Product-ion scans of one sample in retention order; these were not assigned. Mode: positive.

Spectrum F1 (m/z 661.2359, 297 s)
309.127 (100), 174.059 (53), 353.117 (34), 128.053 (11), 177.103 (8)

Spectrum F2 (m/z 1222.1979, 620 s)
1219.763 (100), 312.120 (88)

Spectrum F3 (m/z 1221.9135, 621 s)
441.161 (100), 312.119 (100), 216.098 (53), 102.056 (39), 86.096 (25)

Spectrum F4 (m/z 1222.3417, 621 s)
441.162 (100), 1219.906 (67), 1219.475 (57)

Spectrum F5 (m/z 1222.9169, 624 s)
441.161 (100)

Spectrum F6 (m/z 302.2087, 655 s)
300.196 (100), 282.279 (75), 198.093 (14), 172.075 (13), 184.074 (7), 212.107 (4)

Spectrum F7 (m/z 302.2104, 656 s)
300.197 (100), 282.280 (80), 173.083 (15), 198.092 (13), 184.077 (7), 95.086 (5)

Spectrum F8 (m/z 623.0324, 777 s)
623.030 (100), 184.073 (94), 540.007 (76), 393.970 (38), 455.986 (26), 331.954 (23)

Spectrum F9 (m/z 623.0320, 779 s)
623.032 (100), 184.074 (87), 540.005 (60), 393.971 (24), 331.956 (17), 413.977 (16), 289.944 (16)

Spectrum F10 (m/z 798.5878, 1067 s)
149.023 (100), 391.284 (52), 167.034 (27), 413.266 (22), 184.074 (15), 113.132 (11), 279.160 (8), 150.027 (8), 261.149 (4)

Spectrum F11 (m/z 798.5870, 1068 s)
149.023 (100), 391.284 (44), 167.034 (28), 413.267 (19), 184.073 (15), 113.133 (11), 150.027 (7), 279.159 (7), 71.085 (4)

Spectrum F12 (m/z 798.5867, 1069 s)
149.023 (100), 391.284 (37), 167.034 (28), 413.266 (18), 184.073 (18), 113.132 (11), 150.027 (8), 279.159 (8), 71.085 (4)

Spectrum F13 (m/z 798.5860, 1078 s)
149.023 (100), 184.074 (83), 391.284 (39), 167.034 (26), 413.267 (17), 113.133 (11), 279.159 (8)

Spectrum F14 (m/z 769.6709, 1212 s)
184.074 (100), 769.673 (16), 179.002 (15), 194.997 (9), 213.006 (5)

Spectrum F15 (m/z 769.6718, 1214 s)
184.073 (100), 179.001 (14), 769.671 (13), 194.996 (7), 86.096 (5)

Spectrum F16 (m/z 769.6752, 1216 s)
184.073 (100), 769.670 (14), 179.000 (14), 194.998 (9), 213.007 (5), 86.097 (5)

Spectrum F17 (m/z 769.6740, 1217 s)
184.074 (100), 769.671 (19), 179.001 (18), 194.997 (12), 229.002 (4)

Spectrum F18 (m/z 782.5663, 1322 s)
184.073 (100), 146.982 (12), 782.565 (9), 86.096 (5), 780.551 (5)

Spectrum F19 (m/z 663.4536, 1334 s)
495.266 (100), 663.453 (93), 439.204 (69), 383.141 (23), 607.391 (20), 551.330 (14), 307.110 (4)

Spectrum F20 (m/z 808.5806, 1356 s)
184.074 (100), 808.580 (15), 806.567 (10), 86.096 (7)

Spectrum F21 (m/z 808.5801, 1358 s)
184.073 (100), 808.577 (18), 806.565 (9), 86.096 (7)

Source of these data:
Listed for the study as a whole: Burkholderia thailandensis E264, Murine Macrophage RAW264.7, Murine Airway Epithelial LA-4
Instrument: impact II
Preparation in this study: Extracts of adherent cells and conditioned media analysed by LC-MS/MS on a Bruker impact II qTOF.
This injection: treatment: exposed to B. thailandensis; dose: MOI 200
Study: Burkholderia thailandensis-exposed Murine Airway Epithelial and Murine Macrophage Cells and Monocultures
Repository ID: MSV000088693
